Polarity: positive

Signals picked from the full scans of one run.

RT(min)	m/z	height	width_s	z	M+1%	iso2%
23.01	415.321	4.2e5	16	-	-	-
23.01	264.934	3.2e5	69	-	-	-
23.01	195.993	3.2e5	47	-	-	-
23.01	197.993	1.9e5	28	-	-	-
23.01	244.023	1.6e5	16	-	-	-
23.06	223.988	5.6e5	41	-	-	-
23.06	253.180	5.5e5	16	-	-	-
23.06	269.211	3.2e5	72	-	-	-
23.06	201.983	1.9e5	164	-	-	-
23.12	282.910	1.2e6	44	-	-	-
23.12	229.142	6.3e5	28	-	-	-
23.12	173.030	5.8e5	38	-	-	-
23.12	228.986	5.1e5	47	-	-	-
23.12	245.993	5.1e5	54	-	-	-
23.12	271.964	4.1e5	88	-	-	-
23.12	215.125	4.0e5	44	-	-	-
23.12	158.961	3.3e5	50	-	-	-
23.12	241.180	3.1e5	54	-	-	-
23.12	213.983	2.7e5	28	-	-	-
23.12	207.017	2.5e5	82	-	-	-
23.17	239.162	6.3e5	88	-	-	-
23.17	262.987	6.1e5	32	-	-	-
23.17	224.186	4.7e5	60	-	-	-
23.17	239.225	4.3e5	32	-	-	-
23.17	200.201	4.2e5	22	-	-	-
23.17	292.084	2.5e5	66	-	-	-
23.17	250.960	2.3e5	41	-	-	-
23.17	300.921	2.0e5	19	-	-	-
23.17	141.983	1.6e5	32	-	-	-
23.22	217.003	6.2e5	60	-	-	-
23.22	139.988	3.3e5	82	-	-	-
23.22	317.241	3.0e5	113	-	-	-
23.22	295.110	2.1e5	69	-	-	-
23.27	199.975	3.6e5	32	-	-	-
23.27	203.971	2.3e5	38	-	-	-
23.27	141.958	2.3e5	63	-	-	-
23.27	237.941	1.7e5	16	-	-	-
23.27	241.002	1.6e5	35	-	-	-
23.33	226.012	5.3e5	28	-	-	-
23.33	284.911	5.2e5	25	-	-	-
